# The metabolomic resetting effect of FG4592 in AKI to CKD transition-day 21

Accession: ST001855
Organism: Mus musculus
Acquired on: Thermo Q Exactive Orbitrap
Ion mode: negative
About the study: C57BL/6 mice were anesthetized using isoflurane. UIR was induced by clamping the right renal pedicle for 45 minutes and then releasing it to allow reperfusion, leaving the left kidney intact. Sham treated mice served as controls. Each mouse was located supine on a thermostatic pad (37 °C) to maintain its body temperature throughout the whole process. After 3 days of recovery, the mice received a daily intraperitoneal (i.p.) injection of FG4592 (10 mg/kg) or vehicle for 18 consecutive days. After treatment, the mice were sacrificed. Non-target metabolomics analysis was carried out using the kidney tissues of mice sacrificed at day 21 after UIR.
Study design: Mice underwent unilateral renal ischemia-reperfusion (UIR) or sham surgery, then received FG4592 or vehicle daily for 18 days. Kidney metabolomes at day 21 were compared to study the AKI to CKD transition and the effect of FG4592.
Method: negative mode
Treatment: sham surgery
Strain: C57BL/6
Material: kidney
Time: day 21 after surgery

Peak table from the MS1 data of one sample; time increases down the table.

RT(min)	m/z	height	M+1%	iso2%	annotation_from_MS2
11.76	136.890	1.7e6	-	-
11.78	635.267	1.1e6	65	-
11.78	216.853	9.3e5	-	-
11.78	195.905	9.1e5	-	-
11.80	135.030	1.2e6	-	-	C5H3N4O-
11.82	164.071	1.2e6	-	-	Phenylalanine, C9H11NO2 [M-H]-
11.82	135.894	9.4e5	-	-
11.84	136.890	2.6e6	-	-
11.84	141.923	2.1e6	-	-
11.87	135.894	9.5e5	-	-
11.88	149.993	6.0e6	-	-
11.90	141.923	2.2e6	-	-
11.93	101.023	1.3e6	-	-	C4H5O3-
11.95	149.993	6.2e6	-	-
11.95	141.923	2.4e6	-	-
11.98	116.070	9.9e5	-	-	C5H10NO2-
11.99	294.208	1.0e6	18	-
11.99	237.117	8.3e5	13	-
12.01	136.890	2.6e6	-	-
12.01	335.224	8.2e5	27	-
12.01	381.232	2.6e6	-	-
12.08	116.927	3.6e6	-	-
12.08	111.019	1.6e6	-	-
12.08	164.071	1.2e6	-	-
12.09	149.993	6.5e6	-	-
12.09	136.890	2.9e6	-	-
12.09	141.923	2.5e6	-	-
12.09	135.894	1.0e6	-	-
12.14	478.295	9.9e5	-	-	LPE 18:1, C23H46NO7P [M-H]-
12.20	590.251	7.9e7	63	-
12.20	194.905	5.1e6	-	-
12.20	613.253	2.6e6	61	-
12.20	404.248	1.6e6	25	-
12.20	195.905	8.0e5	-	-
12.23	395.248	8.0e5	21	-
12.25	216.853	1.2e6	-	-
12.28	149.993	6.3e6	-	-
12.28	141.923	2.4e6	-	-
12.28	392.249	1.8e6	-	-
12.30	164.071	1.3e6	-	-	Phenylalanine, C9H11NO2 [M-H]-
12.33	249.150	7.9e5	-	-
12.40	277.145	1.3e7	17	2
12.43	149.993	7.5e6	-	-
12.43	136.890	2.9e6	-	-
12.43	141.923	2.8e6	1	-
12.46	591.258	1.1e6	54	-
12.51	421.308	1.0e6	-	-
12.56	116.927	4.1e6	-	-
12.56	136.890	3.0e6	-	-
12.56	135.894	1.1e6	-	-
12.56	305.226	8.5e5	18	-
12.56	221.121	7.2e5	-	-
12.63	436.284	9.3e5	-	-
12.63	418.264	9.3e5	22	-
12.65	360.985	7.7e5	9	-
12.67	164.071	1.5e6	-	-	Phenylalanine, C9H11NO2 [M-H]-
12.69	149.993	8.0e6	-	-
12.72	193.086	1.8e6	-	-
12.76	141.923	2.5e6	-	-
12.76	136.998	8.0e5	-	-
12.79	149.993	8.7e6	-	-
12.79	265.148	4.2e6	-	-
12.79	136.890	2.7e6	-	-
12.79	297.154	2.6e6	16	4
12.79	595.291	1.3e6	27	-	LPI 18:2, C27H49O12P [M-H]-
12.79	520.269	8.7e5	-	-	LPS 18:2, C24H44NO9P [M-H]-
12.82	540.332	1.3e7	28	5
12.82	619.290	9.8e6	32	7	C29H48O12P-
12.82	544.270	5.1e6	28	-	C26H44NO9P [M-H]-
12.82	239.060	1.6e6	-	-
12.84	432.280	2.0e6	23	-
12.87	424.331	1.2e6	18	-
12.90	434.296	9.5e5	27	-
12.90	595.290	8.3e5	-	-
12.90	136.998	7.7e5	-	-
12.92	643.291	3.8e6	33	-
12.92	568.269	1.3e6	34	-
12.92	520.269	7.3e5	27	-
12.95	544.269	6.7e6	29	5
12.95	329.249	1.2e6	24	4
12.97	423.328	4.2e6	-	-
12.97	111.019	1.8e6	-	-
13.03	621.306	2.0e6	30	-	C29H50O12P-
13.05	344.136	6.7e5	-	-
13.07	279.197	1.7e6	24	-	FA 17:3;O, C17H28O3 [M-H]-
13.07	464.316	8.8e5	-	-
13.10	311.169	1.0e7	17	4
13.10	507.274	2.4e6	27	-
13.13	149.993	9.3e6	-	-
13.13	571.290	6.4e6	25	-
13.13	141.923	2.7e6	-	-
13.13	164.071	1.8e6	-	-
13.15	496.269	4.8e6	26	-
13.15	621.306	1.6e6	32	-
13.18	333.229	1.2e7	19	6
13.18	309.175	1.4e6	-	-
13.18	369.206	9.3e5	22	42
13.18	522.285	8.1e5	-	-	C24H45NO9P-
13.20	379.235	3.5e7	24	5
13.20	507.274	2.1e6	-	-
13.20	555.274	1.7e6	-	-
13.20	667.467	1.2e6	47	21
13.20	114.055	7.4e5	-	-
13.23	111.019	1.9e6	-	-
13.26	557.310	9.9e5	-	-
13.28	149.993	1.1e7	-	-
13.28	462.300	9.7e5	23	-
13.31	191.107	2.7e6	11	-
13.31	597.306	1.5e6	27	-
13.33	405.090	1.5e6	30	16
13.33	522.285	1.3e6	24	-
13.33	136.998	8.3e5	-	-
13.33	359.085	7.3e5	21	15
13.33	89.023	7.2e5	-	-
13.39	277.181	1.3e6	-	-
13.39	342.265	7.2e5	-	-
13.41	325.185	2.3e7	19	4
13.41	149.993	1.1e7	-	-
13.41	141.923	3.8e6	-	-
13.41	566.348	3.6e6	27	-	LPC 18:1, C26H52NO7P [M+HCOO]-
13.41	130.086	2.8e6	-	-	C6H12NO2-
13.41	89.023	6.8e5	-	-
13.44	134.893	2.8e7	-	-
13.44	429.196	1.1e7	28	4
13.44	136.890	9.3e6	-	-
13.44	116.927	5.9e6	-	-
13.44	115.919	4.0e6	-	-
13.44	135.893	3.2e6	7	34
13.44	437.108	2.4e6	28	44
13.44	365.247	2.1e6	22	57
13.44	132.899	1.5e6	-	-
13.44	135.970	8.8e5	-	-
13.44	144.922	8.5e5	-	-
13.44	117.927	7.5e5	-	-
13.44	557.290	7.1e5	36	-
13.46	375.276	1.5e7	22	-
13.46	483.274	8.0e6	25	-	LPG 16:0, C22H45O9P [M-H]-
13.46	293.180	5.0e6	-	-
13.46	384.255	1.0e6	-	-
13.46	459.292	7.2e5	35	-
13.49	421.228	4.6e6	-	-
13.49	336.255	8.0e5	-	-
13.51	509.289	2.2e6	23	-
13.51	464.127	1.5e6	27	15
13.51	360.255	1.4e6	25	-
13.51	136.998	9.2e5	-	-
13.51	211.133	6.7e5	-	-	C12H19O3-
13.54	568.363	1.3e7	29	5
13.54	447.137	5.5e6	32	-
13.54	401.132	2.1e6	26	16
13.54	466.297	7.6e5	-	-
13.56	459.204	1.0e7	-	-
13.59	485.284	5.9e6	28	-
13.61	111.019	2.2e6	-	-
13.61	135.030	9.2e5	-	-	C5H3N4O-
13.61	498.264	9.0e5	-	-	C25H41NO7P-
13.64	164.071	1.9e6	-	-
13.69	524.300	1.6e6	22	-	C24H47NO9P-
13.72	339.200	1.0e7	19	4
13.77	599.322	3.0e7	29	6
13.77	699.247	7.8e5	-	-
13.80	149.993	1.3e7	-	-
13.80	323.223	2.5e6	-	-
13.82	450.264	1.0e6	-	-	LPE 16:1, C21H42NO7P [M-H]-
13.82	279.197	1.0e6	-	-	C17H27O3-
13.85	317.213	9.5e5	27	-
13.85	459.204	8.1e5	-	-
13.87	149.993	1.4e7	-	-
13.87	305.249	8.5e6	22	2
13.87	141.923	2.8e6	-	-
13.87	449.133	7.4e5	-	-
13.87	121.998	7.3e5	-	-
13.90	524.300	1.1e7	28	5
13.90	826.563	2.9e6	-	-
13.90	312.255	9.7e5	14	-
13.90	271.228	9.3e5	17	-
13.90	136.998	9.1e5	7	-
13.93	524.280	1.5e7	29	6	LPE 22:6, C27H44NO7P [M-H]-
13.93	473.283	1.1e7	30	-
13.93	111.019	2.1e6	-	-
13.93	767.545	1.3e6	-	-
13.93	820.574	1.0e6	52	-
13.95	109.003	3.1e6	-	-
13.95	458.275	7.3e5	-	-
13.95	851.566	6.8e5	-	-
13.98	500.279	2.4e7	28	-
13.98	480.310	2.1e6	26	4
13.98	491.360	1.7e6	33	-
13.98	827.566	1.6e6	39	-
13.98	369.160	1.4e6	21	9
13.98	150.997	7.7e5	-	-
14.00	377.274	1.3e7	22	3
14.00	116.927	5.6e6	-	-
14.00	802.563	1.0e6	-	-
